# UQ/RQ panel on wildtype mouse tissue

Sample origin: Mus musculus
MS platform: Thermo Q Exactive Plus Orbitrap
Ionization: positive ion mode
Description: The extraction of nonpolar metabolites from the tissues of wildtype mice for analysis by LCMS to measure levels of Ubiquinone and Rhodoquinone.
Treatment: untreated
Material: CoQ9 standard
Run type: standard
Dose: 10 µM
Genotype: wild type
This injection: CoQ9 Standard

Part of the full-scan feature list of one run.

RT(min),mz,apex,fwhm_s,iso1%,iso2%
8.66,661.5,1.3e4,12,-,-
8.66,957.7,8.5e3,1,-,-
8.66,812.6,7.6e3,5,-,-
8.66,948.7,9.9e3,12,-,-
8.66,849.6,8.1e3,4,-,-
8.66,899.7,1.8e4,4,-,-
8.66,857.6,1.7e4,1,-,-
8.66,855.6,1.5e4,2,-,-
8.66,610.6,1.5e4,1,-,-
8.66,773.6,1.4e4,4,-,-
8.66,714.7,1.1e4,2,-,-
8.66,955.7,9.3e3,10,78,-
8.67,845.6,8.1e3,3,-,-
8.67,682.8,8.0e3,2,-,-
8.67,771.5,8.8e3,4,-,-
8.67,637.4,7.1e3,1,-,-
8.67,640.6,1.5e4,29,45,-
8.67,610.6,1.5e4,2,-,-
8.67,744.6,8.8e3,5,-,-
8.67,975.8,8.4e3,3,-,-
8.67,854.6,8.1e3,4,-,-
8.67,614.8,1.4e4,3,-,-
8.67,730.6,1.2e4,3,-,-
8.67,662.7,9.1e3,4,-,-
8.67,780.6,8.0e3,7,-,-
8.67,754.5,7.8e3,5,-,-
8.68,645.5,1.1e4,4,-,-
8.68,814.6,1.0e4,3,69,-
8.68,657.5,1.0e4,1,-,-
8.68,701.5,8.3e3,2,-,-
8.68,684.4,8.0e3,2,-,-
8.68,755.6,8.0e3,4,-,-
8.68,667.5,7.5e3,5,-,-
8.68,628.5,2.2e4,6,-,-
8.68,672.5,2.1e4,58,-,-
8.68,857.6,1.7e4,1,-,-
8.68,632.6,1.4e4,17,-,-
8.68,791.6,1.3e4,3,-,-
8.68,646.6,1.3e4,1,-,-
8.68,659.5,1.2e4,7,-,-
8.68,952.7,1.2e4,13,-,-
8.68,749.5,1.2e4,4,-,-
8.68,829.6,1.1e4,2,82,-
8.68,698.8,9.8e3,1,-,-
8.68,750.8,9.2e3,7,-,-
8.68,700.5,8.7e3,3,-,-
8.68,803.6,8.5e3,1,-,-
8.68,957.7,8.3e3,1,-,-
8.68,971.7,7.9e3,2,-,-
8.68,973.7,7.6e3,1,-,-
8.68,696.6,2.3e4,4,42,-
8.68,639.6,9.5e3,2,-,-
8.68,717.6,8.7e3,7,-,-
8.68,724.5,7.5e3,4,-,-
8.68,611.5,7.3e3,6,-,-
8.68,616.7,2.1e4,1,-,-
8.69,682.8,8.4e3,2,-,-
8.69,611.5,7.4e3,3,-,-
8.69,815.6,7.3e3,1,-,-
8.69,820.6,7.0e3,5,-,-
8.69,657.5,1.0e4,2,-,-
8.69,969.7,9.2e3,7,-,-
8.69,782.7,8.0e3,3,-,-
8.69,668.6,2.2e4,1,-,-
8.69,656.5,8.2e3,1,-,-
8.69,703.5,7.8e3,4,-,-
8.69,627.5,7.2e3,2,-,-
8.69,698.8,8.6e3,1,-,-
8.70,613.6,1.5e4,2,-,-
8.70,700.6,9.0e3,1,-,-
8.70,934.9,8.4e3,6,-,-
8.70,657.5,9.9e3,2,-,-
8.70,639.6,9.0e3,2,-,-
8.70,682.8,8.5e3,1,-,-
8.71,821.6,1.1e4,10,-,-
8.71,828.6,8.0e3,2,-,-
8.71,857.7,1.4e4,1,-,-
8.71,645.5,1.1e4,2,-,-
8.71,696.6,1.9e4,2,-,-
8.71,601.5,9.8e3,7,-,-
8.71,744.6,8.4e3,2,-,-
8.71,787.6,1.3e4,5,-,-
8.71,682.8,1.0e4,1,-,-
8.71,782.7,8.5e3,2,-,-
8.71,656.5,7.6e3,2,-,-
8.72,773.5,9.3e3,1,-,-
8.72,745.6,7.6e3,6,-,-
8.72,684.4,7.3e3,3,-,-
8.72,771.5,7.7e3,6,-,-
8.73,646.8,1.4e4,3,34,-
8.73,826.6,7.5e3,2,-,-
8.73,696.7,2.3e4,2,45,-
8.73,638.6,1.8e4,2,-,-
8.73,943.7,1.7e4,5,-,-
8.73,657.5,1.6e4,2,-,-
8.73,698.8,1.5e4,1,-,-
8.73,614.8,1.5e4,3,-,-
8.73,901.7,1.3e4,5,-,-
8.73,682.8,1.2e4,2,-,-
8.73,773.6,1.2e4,1,-,-
8.73,782.7,1.0e4,1,-,-
8.73,714.7,1.0e4,4,-,-
8.73,946.7,1.0e4,7,-,-
8.73,975.8,9.7e3,12,58,-
8.73,960.7,8.8e3,2,-,-
8.73,760.9,7.7e3,28,-,-
8.73,964.7,7.7e3,1,-,-
8.73,850.7,7.4e3,2,-,-
8.73,668.6,2.8e4,2,-,-
8.73,604.5,2.1e4,4,-,-
8.73,730.6,1.4e4,2,70,-
8.73,744.5,8.8e3,1,-,-
8.73,843.7,7.3e3,1,-,-
8.74,646.8,1.4e4,1,35,-
8.74,700.5,8.5e3,1,-,-
8.74,779.6,7.4e3,1,-,-
8.74,667.6,7.1e3,6,-,-
8.74,613.6,1.6e4,3,-,-
8.74,688.5,1.5e4,3,-,-
8.74,662.7,1.0e4,3,-,-
8.74,771.6,1.0e4,2,-,-
8.74,611.4,8.0e3,3,-,-
8.74,704.5,1.1e4,12,-,-
8.74,807.5,7.7e3,1,-,-
8.75,606.5,8.6e3,1,-,-
8.75,610.6,1.5e4,1,-,-
8.75,714.7,1.2e4,2,-,-
8.75,697.6,9.3e3,1,-,-
8.75,797.6,1.4e4,3,-,-
8.75,698.8,1.3e4,2,-,-
8.75,955.7,1.1e4,12,-,-
8.75,803.6,1.0e4,12,-,-
8.75,849.6,8.0e3,5,-,-
8.75,668.6,2.4e4,1,-,-
8.75,799.6,1.8e4,19,-,-
8.76,815.6,1.1e4,6,-,-
8.76,697.6,9.9e3,1,-,-
8.76,771.6,8.9e3,3,-,-
8.76,831.6,8.6e3,1,-,-
8.76,643.5,8.0e3,2,-,-
8.76,706.5,7.7e3,13,-,-
8.76,684.4,7.0e3,3,-,-
8.77,638.6,1.7e4,2,-,-
8.77,611.4,7.9e3,1,-,-
8.77,962.7,7.7e3,10,-,-
8.77,644.5,2.2e4,6,47,-
8.77,696.6,1.9e4,1,-,-
8.77,646.6,1.5e4,1,-,-
8.77,698.8,1.4e4,1,-,-
8.77,659.5,1.3e4,8,-,-
8.77,840.7,1.2e4,4,-,-
8.77,750.8,7.8e3,4,-,-
8.77,812.6,7.2e3,4,-,-
8.77,967.7,1.3e4,4,-,-
8.77,730.7,1.1e4,1,-,-
8.77,850.7,9.9e3,5,-,-
8.77,682.8,8.9e3,2,-,-
8.77,816.6,8.7e3,13,-,-
8.77,784.6,7.7e3,8,-,-
8.77,847.6,7.6e3,5,-,-
8.78,648.8,7.5e3,7,-,-
8.78,696.6,1.7e4,1,-,-
8.78,610.6,1.6e4,2,42,-
8.78,964.7,7.3e3,2,-,-
8.79,857.7,1.7e4,2,-,-
8.79,646.7,1.4e4,1,-,-
8.79,836.6,9.4e3,13,-,-
8.79,782.7,8.5e3,1,-,-
8.79,817.6,7.1e3,1,-,-
8.79,787.6,1.6e4,4,-,-
8.79,841.7,1.5e4,7,-,-
8.79,843.7,1.1e4,6,-,-
8.79,873.7,8.4e3,2,-,-
8.79,780.6,8.1e3,2,-,-
8.79,745.6,8.0e3,9,-,-
8.79,653.5,7.9e3,2,-,-
8.79,676.5,7.3e3,5,-,-
8.79,656.5,8.8e3,2,-,-
8.79,764.6,7.1e3,1,-,-
8.79,612.6,3.2e4,1,60,-
8.80,903.7,1.6e4,2,-,-
8.80,646.8,1.5e4,1,-,-
8.80,629.5,1.5e4,8,-,-
8.80,639.6,8.9e3,6,-,-
8.80,817.5,8.4e3,1,-,-
8.80,630.8,2.4e4,15,-,-
8.80,929.7,2.1e4,6,-,-
8.80,610.6,1.9e4,1,47,-
8.80,773.6,1.6e4,8,-,-
8.80,787.6,1.3e4,3,-,-
8.80,698.8,1.2e4,2,-,-
8.80,830.6,1.2e4,3,-,-
8.80,714.7,1.1e4,2,-,-
8.80,657.5,1.1e4,1,-,-
8.80,662.6,9.4e3,2,-,-
8.80,805.6,8.1e3,1,-,-
8.80,977.7,7.5e3,1,-,-
8.80,812.6,7.5e3,3,-,-
8.80,681.5,2.8e4,3,40,-
8.80,656.5,7.5e3,1,-,-
8.81,794.6,7.8e3,4,-,-
8.81,610.6,1.4e4,1,-,-
8.81,730.6,1.2e4,6,-,-
8.81,717.5,8.9e3,3,-,-
8.81,754.5,8.3e3,1,-,-
8.81,969.7,9.6e3,15,-,-
8.81,888.7,9.2e3,7,-,-
8.81,950.7,1.5e4,2,-,-
8.81,817.6,1.1e4,2,-,-
8.81,698.7,1.1e4,2,-,-
8.81,744.6,1.0e4,8,-,-
8.81,971.7,7.9e3,3,-,-
8.82,668.6,2.7e4,2,-,-
8.82,638.6,1.8e4,2,-,-
8.82,610.6,1.6e4,3,35,-
8.82,730.6,1.3e4,3,62,-
8.82,657.5,1.3e4,3,-,-
8.82,847.6,9.5e3,14,-,-
8.82,746.7,7.1e3,1,-,-
8.82,667.6,7.1e3,3,-,-
8.83,696.6,1.8e4,2,-,-
8.83,605.5,1.7e4,1,-,-
8.83,946.7,9.7e3,15,-,-
8.83,877.7,8.2e3,7,-,-
8.83,764.6,7.8e3,2,-,-
8.83,970.7,9.9e3,4,-,-
8.83,662.7,9.3e3,2,-,-
8.83,829.6,8.1e3,4,-,-
8.83,807.6,8.0e3,3,-,-
8.83,959.7,7.8e3,10,-,-
8.83,613.6,1.6e4,2,-,-
8.83,646.8,1.4e4,2,-,-
8.83,750.8,8.4e3,4,-,-
8.83,831.6,8.2e3,4,-,-
8.83,771.6,8.0e3,2,-,-
8.83,628.5,2.1e4,3,-,-
8.84,822.6,7.9e3,4,-,-
8.84,698.8,1.0e4,3,-,-
8.84,682.8,8.8e3,3,-,-
8.84,628.6,2.0e4,0,-,-
8.84,638.6,2.0e4,2,-,-
8.84,782.7,9.0e3,4,-,-
8.84,611.3,8.1e3,2,-,-
8.84,668.6,3.1e4,3,-,-
8.85,700.6,7.1e3,4,-,-
8.85,696.6,1.8e4,2,-,-
8.85,644.5,2.3e4,6,-,-
8.85,656.5,7.6e3,1,-,-
8.85,944.7,1.1e4,10,-,-
8.85,843.7,8.8e3,3,-,-
8.85,780.6,7.5e3,2,-,-
8.85,877.7,7.4e3,1,-,-
8.85,779.5,7.4e3,2,-,-
8.85,854.6,7.3e3,7,-,-
8.86,801.6,1.8e4,6,-,-
8.86,857.6,1.8e4,1,-,-
8.86,730.6,1.2e4,3,-,-
8.86,661.5,1.1e4,6,68,-
8.86,834.6,9.0e3,5,-,-
8.86,771.6,8.2e3,1,-,-
8.86,701.5,7.6e3,1,-,-
8.86,604.6,1.6e4,1,-,-
8.86,764.6,7.3e3,3,-,-
8.86,656.5,1.0e4,1,-,-
8.87,689.5,1.1e4,6,-,-
8.87,777.6,1.0e4,11,-,-
8.87,645.5,1.2e4,6,-,-
8.87,668.6,2.2e4,1,-,-
8.88,696.6,1.9e4,1,59,-
8.88,638.6,1.8e4,2,-,-
8.88,714.7,1.3e4,3,-,-
8.88,840.7,1.2e4,9,-,-
8.88,782.7,9.6e3,3,-,-
8.88,771.6,9.3e3,3,-,-
8.88,772.6,7.8e3,11,-,-
8.88,964.7,7.6e3,7,-,-
8.88,820.6,7.5e3,2,-,-
8.88,844.7,7.0e3,6,-,-
8.88,841.7,1.9e4,9,-,-
8.88,610.6,1.5e4,2,-,-
8.88,657.5,1.2e4,2,-,-
8.88,682.8,1.0e4,2,-,-
8.88,643.5,8.2e3,6,-,-
8.88,849.6,7.7e3,5,-,-
8.88,743.4,7.6e3,2,-,-
8.88,794.6,7.6e3,4,-,-
8.88,703.5,7.4e3,7,-,-
8.88,744.6,1.0e4,5,-,-
8.88,611.3,9.7e3,1,-,-
8.88,700.6,8.4e3,2,-,-
8.88,730.6,1.2e4,2,-,-
8.89,668.6,2.4e4,1,-,-
8.89,888.7,9.8e3,5,-,-
8.89,684.4,8.8e3,6,-,-
8.89,829.6,8.7e3,4,-,-
8.89,843.7,8.4e3,1,-,-
8.89,943.7,1.5e4,5,-,-
8.89,610.6,1.4e4,4,54,-
8.89,657.5,1.3e4,2,-,-
8.89,942.7,1.2e4,3,-,-
8.89,645.5,1.2e4,2,-,-
8.89,930.7,1.1e4,8,-,-
8.89,662.7,9.6e3,2,-,-
8.89,833.6,8.5e3,7,-,-
8.89,758.6,8.5e3,10,-,-
8.89,621.4,2.6e4,15,-,-
8.89,857.7,1.7e4,2,-,-
8.89,899.7,1.7e4,13,-,-
8.89,773.6,1.5e4,2,-,-
8.89,845.6,1.3e4,1,-,-
8.89,682.8,1.1e4,1,-,-
8.89,957.7,1.1e4,8,-,-
8.89,656.5,9.8e3,1,-,-
8.89,815.6,9.5e3,1,-,-
8.89,750.8,9.2e3,4,-,-
8.89,834.7,8.2e3,2,-,-
8.89,639.6,8.0e3,2,-,-
8.89,807.5,7.9e3,2,-,-
8.89,771.5,7.9e3,3,-,-
8.89,852.7,7.3e3,2,-,-
8.89,860.7,7.2e3,1,-,-
8.89,628.5,2.4e4,1,-,-
8.89,696.7,2.1e4,1,-,-
8.89,785.6,1.6e4,15,-,-
8.89,787.6,1.6e4,7,-,-
8.89,961.7,1.1e4,2,-,-
8.89,770.6,7.7e3,4,-,-
8.89,716.7,7.3e3,2,-,-
8.90,925.7,2.6e4,71,-,-
8.90,940.7,2.2e4,91,-,-
8.90,731.5,1.0e4,9,-,-
8.90,817.5,9.5e3,4,-,-
8.90,795.6,9.4e3,4,-,-
8.90,862.6,7.7e3,3,-,-
8.90,952.7,1.4e4,8,-,-
8.90,859.7,1.2e4,8,-,-
8.90,965.7,1.2e4,3,-,-
8.90,850.7,9.7e3,3,-,-
8.90,843.7,9.7e3,1,-,-
8.90,743.5,8.6e3,5,-,-
8.90,812.6,8.2e3,5,-,-
8.90,780.6,7.6e3,2,-,-
8.90,687.6,7.5e3,7,-,-
8.90,971.7,7.6e3,2,-,-
8.90,611.5,7.5e3,1,-,-
8.91,668.6,2.4e4,1,-,-
8.91,613.6,1.4e4,2,-,-
8.91,815.6,1.0e4,2,-,-
8.91,698.7,1.1e4,1,-,-
8.91,648.8,7.3e3,13,-,-
8.91,638.6,1.4e4,1,-,-
8.92,657.5,9.7e3,1,-,-
8.92,962.7,8.8e3,11,-,-
8.92,628.5,2.0e4,1,-,-
8.92,661.5,1.2e4,2,-,-
8.92,698.8,8.9e3,1,-,-
8.92,681.5,3.0e4,6,-,-
8.92,639.6,8.5e3,1,-,-
8.92,961.7,8.2e3,7,-,-
8.92,975.8,7.7e3,2,-,-
8.92,612.6,3.0e4,2,-,-
8.92,645.5,1.3e4,5,-,-
8.92,771.5,1.1e4,3,-,-
8.92,875.7,7.3e3,1,-,-
8.93,774.6,1.2e4,6,-,-
8.93,659.5,1.0e4,2,-,-
8.93,800.6,9.2e3,21,-,-
8.93,782.7,7.3e3,2,-,-
8.93,730.6,1.2e4,4,-,-
8.93,613.6,1.6e4,1,-,-
8.93,646.8,1.4e4,2,-,-
8.93,888.7,9.6e3,11,-,-
8.93,850.7,9.6e3,1,-,-
8.93,834.7,7.5e3,2,-,-
8.93,828.6,7.0e3,5,-,-
8.93,668.6,2.4e4,2,-,-
8.93,745.6,8.3e3,1,-,-
8.94,628.5,2.3e4,2,-,-
8.94,698.7,1.0e4,1,-,-
8.94,934.9,8.1e3,6,-,-
8.94,968.7,7.0e3,1,-,-
8.94,697.7,1.0e4,6,-,-
8.94,601.5,8.8e3,2,-,-
8.94,857.6,1.3e4,1,-,-
8.94,657.5,1.1e4,1,-,-
8.94,959.7,9.0e3,4,-,-
8.94,780.6,8.4e3,2,-,-
8.94,781.6,7.8e3,1,-,-
8.95,688.5,1.8e4,15,-,-
8.95,789.9,1.0e4,72,-,-
8.95,790.6,7.9e3,8,-,-
8.95,764.6,7.8e3,2,-,-
8.95,700.5,7.7e3,5,-,-
8.95,751.5,1.6e4,4,-,-
8.95,661.5,1.4e4,2,57,-
8.95,773.6,1.1e4,2,-,-
8.95,771.6,9.3e3,3,75,-
8.95,656.5,9.3e3,1,-,-
8.95,611.4,8.5e3,4,-,-
8.95,817.5,7.9e3,3,-,-
